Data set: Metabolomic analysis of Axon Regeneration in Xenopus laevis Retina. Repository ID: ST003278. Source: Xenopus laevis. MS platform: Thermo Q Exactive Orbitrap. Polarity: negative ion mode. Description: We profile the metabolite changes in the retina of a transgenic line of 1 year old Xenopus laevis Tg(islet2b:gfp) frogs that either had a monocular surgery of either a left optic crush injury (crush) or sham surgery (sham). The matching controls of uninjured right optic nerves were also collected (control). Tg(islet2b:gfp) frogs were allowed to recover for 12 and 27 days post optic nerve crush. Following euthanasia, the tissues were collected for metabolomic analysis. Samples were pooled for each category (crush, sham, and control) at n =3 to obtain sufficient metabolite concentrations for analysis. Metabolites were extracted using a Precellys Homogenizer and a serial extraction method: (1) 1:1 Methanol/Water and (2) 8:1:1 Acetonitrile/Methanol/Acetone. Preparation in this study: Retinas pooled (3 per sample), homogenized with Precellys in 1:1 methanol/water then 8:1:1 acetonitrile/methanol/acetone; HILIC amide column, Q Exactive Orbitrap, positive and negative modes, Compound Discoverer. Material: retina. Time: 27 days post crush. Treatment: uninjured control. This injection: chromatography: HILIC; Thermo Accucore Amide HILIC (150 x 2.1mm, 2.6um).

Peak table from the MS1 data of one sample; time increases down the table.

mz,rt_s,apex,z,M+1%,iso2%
182.0220,186,1.8e4,-,-,-
190.8940,186,1.6e4,-,-,-
172.0610,186,1.4e4,-,-,-
224.0772,186,1.1e4,-,-,-
150.9408,186,9.7e3,-,-,-
92.0060,187,2.2e5,-,-,-
236.0959,187,3.4e4,-,-,-
153.9914,187,3.1e4,-,-,-
75.0075,187,1.5e4,-,-,-
202.8022,187,1.4e4,-,-,-
89.0232,187,1.3e4,-,-,-
252.1088,187,1.3e4,-,-,-
238.0930,187,1.0e4,-,-,-
193.8151,188,2.6e5,-,-,-
260.1407,188,1.6e5,1,21,-
164.8354,188,1.6e5,-,-,-
148.0065,188,1.5e5,-,-,-
246.1249,188,1.5e5,1,12,-
232.1090,188,1.5e5,1,18,-
381.1605,188,1.4e5,1,22,33
345.1837,188,1.3e5,1,24,-
105.0182,188,1.3e5,-,-,-
156.0559,188,1.2e5,-,-,-
257.0530,188,1.2e5,-,-,-
198.8080,188,1.1e5,-,-,-
128.9586,188,1.1e5,-,-,-
157.8717,188,1.1e5,-,-,-
136.8610,188,1.1e5,-,-,-
257.8194,188,7.7e4,-,-,-
255.8222,188,7.2e4,-,-,-
219.0906,188,6.9e4,-,-,-
137.0081,188,5.5e4,-,-,-
135.9701,188,5.4e4,-,-,-
157.8703,188,5.3e4,-,-,-
138.8592,188,5.1e4,-,-,-
180.9725,188,4.8e4,-,-,-
187.8604,188,4.7e4,-,-,-
231.0709,188,4.6e4,-,-,-
139.0010,188,4.6e4,-,-,-
293.0895,188,4.4e4,-,-,-
314.1126,188,4.4e4,-,-,-
151.0253,188,4.3e4,-,-,-
250.1118,188,3.9e4,-,-,-
248.9606,188,3.7e4,-,-,-
164.0040,188,3.5e4,-,-,-
259.8165,188,3.0e4,-,-,-
115.0026,188,2.9e4,-,-,-
300.0314,188,2.9e4,-,-,-
118.9297,188,2.8e4,-,-,-
270.0654,188,2.8e4,-,-,-
88.0028,188,2.7e4,-,-,-
191.0000,188,2.6e4,-,-,-
287.1516,188,2.6e4,-,-,-
433.2362,188,2.6e4,-,-,-
182.9879,188,2.5e4,-,-,-
197.8027,188,2.5e4,-,-,-
219.8552,188,2.5e4,-,-,-
129.9748,188,2.5e4,-,-,-
167.9312,188,2.5e4,-,-,-
130.9557,188,2.2e4,-,-,-
221.8523,188,2.1e4,-,-,-
104.9528,188,2.1e4,-,-,-
140.9118,188,2.0e4,-,-,-
307.9609,188,1.9e4,-,-,-
131.0353,188,1.9e4,-,-,-
166.9150,188,1.8e4,-,-,-
163.8387,188,1.8e4,-,-,-
423.2077,188,1.7e4,-,-,-
119.9928,188,1.7e4,-,-,-
87.7092,188,1.5e4,-,-,-
209.0614,188,1.5e4,-,-,-
84.0078,188,1.5e4,-,-,-
293.1762,188,1.5e4,-,-,-
789.3837,188,1.4e4,-,-,-
192.0509,188,1.4e4,-,-,-
146.9651,188,1.3e4,-,-,-
197.8134,188,1.3e4,-,-,-
789.3653,188,1.2e4,-,-,-
405.2048,188,1.2e4,-,-,-
215.1318,188,1.2e4,-,-,-
268.1823,188,1.1e4,-,-,-
138.0187,188,1.0e4,-,-,-
144.0559,188,1.0e4,-,-,-
387.2308,188,9.7e3,-,-,-
395.1759,188,9.7e3,-,-,-
162.0415,188,9.2e3,-,-,-
103.0137,188,9.1e3,-,-,-
90.9937,190,2.0e4,-,-,-
91.0056,190,1.5e4,-,-,-
123.9010,193,7.4e4,-,-,-
205.8393,194,1.3e5,-,-,-
193.8151,194,1.1e5,-,-,-
186.0014,194,8.8e4,-,-,-
128.9586,194,5.0e4,-,-,-
102.9557,194,2.2e4,-,-,-
197.8026,194,1.3e4,-,-,-
138.8591,197,1.1e5,-,-,-
135.9700,197,3.6e4,-,-,-
137.0074,197,1.8e4,-,-,-
144.9909,199,8.7e4,-,-,-
294.9823,199,3.2e4,-,-,-
209.0039,199,1.2e4,-,-,-
138.8593,200,2.7e5,-,-,-
180.8991,200,2.6e5,-,-,-
170.8703,200,2.5e5,-,-,-
125.8993,200,2.5e5,-,-,-
146.9378,200,2.4e5,-,-,-
165.0005,200,2.3e5,-,-,-
214.8798,200,2.3e5,-,-,-
391.1896,200,2.2e5,1,13,-
148.0066,200,2.2e5,-,-,-
157.8717,200,2.1e5,-,-,-
227.7938,200,1.7e5,-,-,-
156.0560,200,1.7e5,1,13,-
172.8673,200,1.6e5,-,-,-
189.9311,200,1.6e5,-,-,-
235.9261,200,1.5e5,-,-,-
105.0183,200,1.4e5,-,-,-
345.1838,200,1.3e5,1,21,-
193.8152,200,1.2e5,-,-,-
125.8981,200,1.2e5,-,-,-
328.1284,200,1.1e5,1,16,-
336.0783,200,1.0e5,-,-,-
178.8149,200,1.0e5,-,-,-
386.0752,200,9.9e4,-,-,-
191.8547,200,9.8e4,-,-,-
381.1606,200,9.7e4,-,-,-
182.8962,200,9.3e4,-,-,-
139.0011,200,9.2e4,-,-,-
157.8704,200,8.6e4,-,-,-
176.8168,200,8.4e4,-,-,-
197.8895,200,8.1e4,-,-,-
142.8958,200,7.9e4,-,-,-
305.9637,200,7.8e4,-,-,-
204.9438,200,7.6e4,-,-,-
314.1127,200,7.6e4,-,-,-
222.8297,200,7.3e4,-,-,-
127.8964,200,7.1e4,-,-,-
224.8268,200,7.1e4,-,-,-
180.9726,200,7.0e4,-,-,-
257.8195,200,7.0e4,-,-,-
159.8687,200,6.9e4,-,-,-
216.8769,200,6.8e4,-,-,-
307.9611,200,6.7e4,-,-,-
68.9944,200,6.5e4,-,-,-
164.0041,200,6.4e4,-,-,-
188.9327,200,6.3e4,-,-,-
300.0972,200,6.2e4,-,-,-
219.0906,200,6.2e4,-,-,-
228.9940,200,5.9e4,-,-,-
126.8801,200,5.9e4,-,-,-
215.8683,200,5.6e4,-,-,-
194.9882,200,5.3e4,-,-,-
248.9607,200,5.2e4,-,-,-
217.8655,200,5.1e4,-,-,-
336.8594,200,5.1e4,-,-,-
185.8653,200,5.0e4,-,-,-
231.9317,200,4.9e4,-,-,-
264.1358,200,4.9e4,-,-,-
249.9420,200,4.8e4,-,-,-
157.8624,200,4.8e4,-,-,-
277.1310,200,4.3e4,-,-,-
298.0967,200,4.2e4,-,-,-
258.9162,200,4.1e4,-,-,-
203.8441,200,4.1e4,-,-,-
129.9749,200,4.1e4,-,-,-
275.8244,200,3.9e4,-,-,-
284.0813,200,3.9e4,-,-,-
166.8325,200,3.9e4,-,-,-
418.0814,200,3.7e4,-,-,-
244.8070,200,3.7e4,-,-,-
273.8276,200,3.6e4,-,-,-
168.9887,200,3.5e4,-,-,-
321.1031,200,3.4e4,-,-,-
219.8552,200,3.4e4,-,-,-
261.1441,200,3.3e4,-,-,-
383.1576,200,3.3e4,-,-,-
138.0047,200,3.2e4,-,-,-
352.0730,200,3.2e4,-,-,-
249.0995,200,3.2e4,-,-,-
179.9023,200,3.2e4,-,-,-
246.8052,200,3.0e4,-,-,-
145.9409,200,3.0e4,-,-,-
326.8304,200,3.0e4,-,-,-
118.0037,200,3.0e4,-,-,-
309.9587,200,3.0e4,-,-,-
182.9880,200,3.0e4,-,-,-
144.8941,200,2.9e4,-,-,-
158.0716,200,2.8e4,-,-,-
159.8781,200,2.8e4,-,-,-
233.1125,200,2.8e4,-,-,-
316.9484,200,2.8e4,-,-,-
110.9990,200,2.8e4,-,-,-
161.8492,200,2.7e4,-,-,-
263.1154,200,2.6e4,-,-,-
144.8928,200,2.6e4,-,-,-
105.9593,200,2.6e4,-,-,-
225.8971,200,2.6e4,-,-,-
141.8672,200,2.6e4,-,-,-
247.1282,200,2.6e4,-,-,-
287.0783,200,2.5e4,-,-,-
229.7910,200,2.5e4,-,-,-
267.7485,200,2.5e4,-,-,-
318.0876,200,2.4e4,-,-,-
314.7295,200,2.4e4,-,-,-
269.7466,200,2.4e4,-,-,-
178.8797,200,2.4e4,-,-,-
594.3229,200,2.4e4,-,-,-
270.0655,200,2.3e4,-,-,-
194.9240,200,2.3e4,-,-,-
128.8771,200,2.3e4,-,-,-
174.8643,200,2.3e4,-,-,-
210.8838,200,2.3e4,-,-,-
163.8463,200,2.2e4,-,-,-
161.8751,200,2.2e4,-,-,-
191.9285,200,2.2e4,-,-,-
238.8584,200,2.2e4,-,-,-
131.0354,200,2.1e4,-,-,-
212.8345,200,2.0e4,-,-,-
211.8307,200,2.0e4,-,-,-
98.9057,200,2.0e4,-,-,-
226.8239,200,2.0e4,-,-,-
789.3651,200,2.0e4,-,-,-
433.2363,200,2.0e4,-,-,-
159.8593,200,2.0e4,-,-,-
311.1690,200,1.9e4,-,-,-
107.9846,200,1.9e4,-,-,-
312.7317,200,1.9e4,-,-,-
169.8735,200,1.9e4,-,-,-
143.8643,200,1.8e4,-,-,-
208.8266,200,1.8e4,-,-,-
252.1089,200,1.7e4,-,-,-
405.2051,200,1.7e4,-,-,-
181.8993,200,1.7e4,-,-,-
248.8873,200,1.6e4,-,-,-
87.7055,200,1.6e4,-,-,-
422.2306,200,1.6e4,-,-,-
335.8625,200,1.6e4,-,-,-
368.0844,200,1.6e4,-,-,-
408.1795,200,1.5e4,-,-,-
231.0711,200,1.5e4,-,-,-
167.9313,200,1.5e4,-,-,-
518.0751,200,1.5e4,-,-,-
179.8398,200,1.5e4,-,-,-
87.7073,200,1.5e4,-,-,-
178.9036,200,1.5e4,-,-,-
165.9024,200,1.4e4,-,-,-
194.9149,200,1.4e4,-,-,-
115.0026,200,1.3e4,-,-,-
240.8554,200,1.3e4,-,-,-
100.9036,200,1.3e4,-,-,-
181.8370,200,1.2e4,-,-,-
152.9247,200,1.2e4,-,-,-
265.7503,200,1.2e4,-,-,-
332.1232,200,1.1e4,-,-,-
87.7100,200,1.1e4,-,-,-
265.8513,200,1.1e4,-,-,-
87.7046,200,1.1e4,-,-,-
196.9466,200,1.1e4,-,-,-
300.0316,200,1.1e4,-,-,-
339.2004,200,1.1e4,-,-,-
203.9468,200,1.1e4,-,-,-
148.9057,200,1.0e4,-,-,-
94.0101,200,1.0e4,-,-,-
257.0470,200,1.0e4,-,-,-
108.9345,200,9.7e3,-,-,-
231.8292,200,9.2e3,-,-,-
233.9307,200,9.2e3,-,-,-
102.9476,200,8.8e3,-,-,-
316.8015,200,8.8e3,-,-,-
91.8757,200,8.4e3,-,-,-
157.0636,200,8.3e3,-,-,-
173.0844,201,1.6e5,-,-,-
144.0559,201,9.0e3,-,-,-
155.8733,203,2.7e5,-,-,-
118.0135,203,1.3e5,-,-,-
107.9927,203,1.1e5,-,-,-
218.0879,203,3.8e4,-,-,-
172.0637,203,3.2e4,-,-,-
102.9557,203,2.8e4,-,-,-
130.9557,203,2.0e4,-,-,-
293.0895,203,1.9e4,-,-,-
208.9875,203,1.4e4,-,-,-
104.9528,203,1.3e4,-,-,-
789.3423,203,1.3e4,-,-,-
150.0024,203,1.0e4,-,-,-
173.0946,203,9.4e3,-,-,-
277.8214,203,8.6e3,-,-,-
82.9707,205,1.9e5,-,-,-
137.0082,205,7.3e4,-,-,-
213.8025,205,8.2e3,-,-,-
93.0067,206,2.5e5,-,-,-
193.8151,206,1.0e5,-,-,-
84.0078,206,2.6e4,-,-,-
172.0663,208,8.4e3,-,-,-
156.0560,213,1.0e5,-,-,-
172.0745,213,1.9e4,-,-,-
83.0239,213,8.9e3,-,-,-
138.8592,216,2.1e5,-,-,-
345.1837,216,1.9e5,-,-,-
209.0678,216,1.7e5,-,-,-
293.0895,216,1.2e5,-,-,-
386.0750,216,9.9e4,-,-,-
180.8989,216,9.1e4,-,-,-
381.1605,216,9.0e4,-,-,-
328.1284,216,9.0e4,-,-,-
209.8334,216,8.7e4,-,-,-
206.0125,216,7.1e4,-,-,-
172.8671,216,6.2e4,-,-,-
178.8148,216,5.9e4,-,-,-
220.0999,216,5.6e4,-,-,-
182.9880,216,5.5e4,-,-,-
194.9882,216,5.4e4,-,-,-
305.9637,216,5.3e4,-,-,-
142.8958,216,5.0e4,-,-,-
224.8034,216,4.8e4,-,-,-
162.9021,216,4.4e4,-,-,-
118.0037,216,3.5e4,-,-,-
211.0648,216,3.5e4,-,-,-
182.8961,216,3.0e4,-,-,-
992.7713,216,2.2e4,-,-,-
191.8545,217,4.1e4,-,-,-
298.0967,217,2.8e4,-,-,-
218.0987,219,5.9e4,-,-,-
87.7039,222,1.1e5,-,-,-
103.0137,223,2.3e5,-,-,-
172.0930,223,1.4e5,-,-,-
121.0283,223,1.1e5,-,-,-
293.0894,223,1.0e5,-,-,-
111.0188,223,7.0e4,-,-,-
87.7057,224,9.7e4,-,-,-
287.1515,224,6.7e4,-,-,-
344.9795,224,6.6e4,-,-,-
192.0508,225,1.4e5,-,-,-
165.0003,225,1.0e5,-,-,-
993.6543,225,8.6e4,-,-,-
635.3552,225,5.0e4,-,-,-
168.9886,225,4.9e4,-,-,-
612.3313,226,2.8e5,1,43,-
140.9851,226,2.5e5,-,-,-
421.2269,226,2.1e5,-,-,-
566.3466,226,1.7e5,-,-,-
244.9854,226,1.6e5,-,-,-
345.1835,226,1.5e5,-,-,-
264.1355,226,1.3e5,-,-,-
381.1604,226,1.3e5,-,-,-
293.1761,226,1.1e5,-,-,-
203.7986,226,8.8e4,-,-,-
155.9696,227,2.8e5,-,-,-
172.0822,227,2.8e5,-,-,-
138.8591,227,2.6e5,-,-,-
157.8715,227,2.5e5,-,-,-
157.8702,227,1.4e5,-,-,-
91.0257,228,2.5e5,-,-,-
125.8981,228,1.6e5,-,-,-
144.9908,228,1.4e5,-,-,-
159.8686,228,1.1e5,-,-,-
87.7082,228,9.9e4,-,-,-
145.9407,229,2.8e5,-,-,-
231.9315,229,2.3e5,-,-,-
91.0212,229,1.9e5,-,-,-
135.9700,229,1.8e5,-,-,-
804.5768,229,1.4e5,-,-,-
157.8621,229,1.4e5,-,-,-
214.8796,229,1.4e5,-,-,-
160.0221,229,7.5e4,-,-,-
191.9283,230,2.3e5,-,-,-
209.8333,230,2.0e5,-,-,-
178.8147,230,1.9e5,-,-,-
142.8956,230,1.8e5,-,-,-
162.9816,230,1.6e5,-,-,-
194.9237,230,1.5e5,-,-,-
182.8960,230,1.4e5,-,-,-
176.8166,230,1.2e5,-,-,-
90.9525,230,1.2e5,-,-,-
90.5179,230,1.1e5,-,-,-
206.9440,230,1.0e5,-,-,-
305.9633,231,1.6e5,-,-,-
227.7934,231,1.6e5,-,-,-
789.3844,231,1.5e5,-,-,-
228.9939,231,1.3e5,-,-,-
87.7062,231,1.2e5,-,-,-
177.8648,231,9.1e4,-,-,-
91.0955,231,8.6e4,-,-,-
134.8628,232,1.7e5,-,-,-
118.0134,232,1.5e5,-,-,-
98.0235,232,1.4e5,-,-,-
127.8962,232,7.4e4,-,-,-
191.8545,233,1.6e5,-,-,-
128.9319,233,1.1e5,-,-,-
90.9097,233,1.0e5,-,-,-
87.7081,234,1.1e5,-,-,-
220.0999,234,6.6e4,-,-,-
90.5182,235,1.1e5,-,-,-
129.0547,236,2.5e5,-,-,-
117.0182,236,2.3e5,-,-,-
87.7136,236,9.9e4,-,-,-
159.0657,236,7.3e4,-,-,-
87.0075,237,1.9e5,-,-,-
107.9927,237,1.9e5,-,-,-
